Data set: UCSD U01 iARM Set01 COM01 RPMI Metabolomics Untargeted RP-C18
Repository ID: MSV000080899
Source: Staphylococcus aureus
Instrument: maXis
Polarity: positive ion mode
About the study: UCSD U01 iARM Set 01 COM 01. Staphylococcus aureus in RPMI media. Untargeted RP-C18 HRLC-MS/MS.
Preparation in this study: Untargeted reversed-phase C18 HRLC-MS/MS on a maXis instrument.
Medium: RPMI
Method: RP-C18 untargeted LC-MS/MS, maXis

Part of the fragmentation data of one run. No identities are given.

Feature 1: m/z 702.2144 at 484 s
73.0533 65 / 149.0499 81 / 167.0605 91 / 223.0677 439 / 224.0692 109
225.0479 211 / 267.0026 54 / 281.0547 114 / 285.0133 291 / 286.0138 78
297.0867 111 / 299.0650 460 / 300.0659 129 / 301.0618 65 / 341.0211 97
355.0732 1000 / 356.0742 339 / 357.0696 171 / 358.0722 51 / 359.0309 430
360.0321 135 / 361.0306 61 / 371.1040 296 / 372.1045 97 / 373.0892 54
429.0915 214 / 430.0913 75 / 445.1229 63

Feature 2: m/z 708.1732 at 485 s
223.0677 260 / 224.0696 133 / 225.0477 219 / 226.0641 99 / 227.0455 127
285.0120 246 / 286.0161 106 / 287.0118 210 / 288.0113 102 / 299.0656 254
300.0661 311 / 301.0636 347 / 302.0663 126 / 355.0742 324 / 356.0725 420
357.0709 721 / 358.0719 446 / 359.0312 164 / 359.0699 231 / 360.0307 192
361.0309 378 / 362.0292 191 / 372.1054 161 / 373.1045 230 / 375.0921 119
431.0896 156 / 432.0907 178 / 708.1707 1000

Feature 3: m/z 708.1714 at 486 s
91.0619 125 / 223.0681 484 / 224.0678 356 / 225.0637 276 / 226.0537 134
285.0160 145 / 287.0104 224 / 299.0656 348 / 300.0685 329 / 301.0668 299
302.0596 198 / 343.0212 165 / 355.0725 413 / 356.0719 654 / 357.0724 1000
358.0705 591 / 359.0320 180 / 360.0342 149 / 361.0291 499 / 362.0348 173
363.0293 128 / 372.1083 183 / 373.1075 222 / 374.1072 135 / 430.0874 128
431.0878 225 / 432.0910 278 / 708.1688 822

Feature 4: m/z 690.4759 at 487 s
157.1252 188 / 686.8097 183 / 687.1381 400 / 687.4092 46 / 687.4789 197
687.8102 110 / 690.4727 1000

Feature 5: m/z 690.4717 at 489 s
157.1288 101 / 371.2461 51 / 686.8181 51 / 687.1415 153 / 687.4680 161
687.8115 38 / 688.4837 51 / 690.4736 1000

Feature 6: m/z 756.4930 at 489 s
87.0502 240 / 200.1253 46 / 203.1319 50 / 756.4948 1000

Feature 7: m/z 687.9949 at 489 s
99.0881 213 / 117.0975 300 / 157.1275 1000 / 190.9035 213 / 686.4474 298

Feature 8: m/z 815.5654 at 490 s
117.0961 60 / 175.1368 63 / 186.1280 23 / 233.1769 36 / 291.2213 27
371.2343 16 / 389.2527 20 / 815.5635 1000

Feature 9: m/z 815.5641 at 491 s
115.0830 19 / 117.0969 53 / 175.1376 71 / 176.1412 14 / 184.8944 14
186.1285 36 / 215.1461 23 / 233.1733 40 / 244.1644 14 / 291.2190 24
313.2000 16 / 429.2834 16 / 447.2892 19 / 815.5631 1000

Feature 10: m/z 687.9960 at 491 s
157.1270 1000 / 190.9055 295 / 215.1626 366 / 686.4751 374

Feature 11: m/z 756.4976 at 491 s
87.0487 50 / 200.1229 41 / 203.1337 40 / 756.4961 1000

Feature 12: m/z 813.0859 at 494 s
117.0968 851 / 157.1091 404 / 175.1359 1000 / 233.1769 449

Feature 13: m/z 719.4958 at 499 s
157.1279 155 / 719.4940 1000

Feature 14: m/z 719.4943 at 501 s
157.1268 82 / 719.4945 1000

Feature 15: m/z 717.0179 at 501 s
99.0848 573 / 157.1277 1000

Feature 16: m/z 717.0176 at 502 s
123.0605 783 / 157.1280 1000

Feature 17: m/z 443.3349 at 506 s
352.6809 47 / 399.2383 139 / 443.3378 1000

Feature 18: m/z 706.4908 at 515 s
117.0952 189 / 224.0674 60 / 291.2203 54 / 301.0659 52 / 355.0682 77
357.0741 52 / 704.4580 110 / 704.9766 90 / 706.4863 1000

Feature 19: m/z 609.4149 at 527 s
117.0937 40 / 186.1261 48 / 190.9068 41 / 606.4399 61 / 609.4153 1000

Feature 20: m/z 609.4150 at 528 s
117.0971 47 / 175.1358 39 / 176.0750 34 / 313.1978 43 / 409.2726 30
609.4172 1000

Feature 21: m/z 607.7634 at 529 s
117.0978 504 / 175.1373 1000 / 604.4213 437 / 605.4218 681

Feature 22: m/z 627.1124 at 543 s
117.0990 311 / 175.1379 184 / 176.0714 110 / 223.0617 125 / 233.1771 108
355.0679 144 / 356.0823 121 / 624.0353 1000 / 625.0394 195

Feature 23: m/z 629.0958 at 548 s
117.0957 60 / 175.1373 40 / 186.1293 23 / 215.1468 19 / 233.1790 18
255.1557 18 / 285.0083 14 / 299.0705 17 / 313.2021 19 / 355.0711 25
356.0695 20 / 371.2461 21 / 380.2491 16 / 389.2536 15 / 505.3358 20
621.4227 22 / 629.0961 1000

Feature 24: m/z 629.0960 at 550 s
117.0978 58 / 175.1375 36 / 186.1273 21 / 223.0690 21 / 313.1987 23
355.0685 46 / 379.2417 16 / 380.2566 16 / 389.2558 36 / 496.3321 17
525.3707 15 / 563.3958 15 / 621.4056 16 / 629.0974 1000

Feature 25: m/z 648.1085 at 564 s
99.0872 44 / 117.0960 78 / 608.4250 68 / 629.4398 46 / 646.4211 92
648.1068 1000

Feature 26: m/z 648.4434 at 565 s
117.0961 46 / 175.1334 32 / 233.1816 38 / 255.1596 31 / 371.2364 32
646.4355 57 / 648.4412 1000

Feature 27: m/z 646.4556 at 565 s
117.0951 667 / 175.1366 1000 / 186.1292 485 / 233.1788 550 / 371.2418 528
487.3284 364

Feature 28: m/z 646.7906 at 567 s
117.0962 1000 / 175.1366 607 / 233.1760 645 / 563.3757 495

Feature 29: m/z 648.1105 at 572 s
117.0977 50 / 175.1389 44 / 176.0712 14 / 186.1317 33 / 215.1449 17
233.1728 20 / 255.1591 15 / 313.2068 23 / 389.2520 21 / 429.2871 13
467.2993 14 / 603.4070 13 / 646.4272 34 / 648.1094 1000

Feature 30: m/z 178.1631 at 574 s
91.0620 34 / 121.0950 46 / 134.0990 77 / 135.1076 50 / 148.1170 230
148.1485 35 / 149.1250 1000 / 150.1273 102 / 178.1636 517

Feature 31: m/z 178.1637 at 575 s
134.1004 99 / 135.1086 111 / 136.1181 48 / 148.1169 185 / 149.1247 1000
150.1292 41 / 178.1638 685

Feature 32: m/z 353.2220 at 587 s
80.9546 40 / 90.9833 55 / 124.0919 193 / 148.0921 344 / 149.0928 69
158.9701 40 / 172.0930 47 / 230.1438 1000 / 231.1215 32 / 231.1480 90
254.1425 55
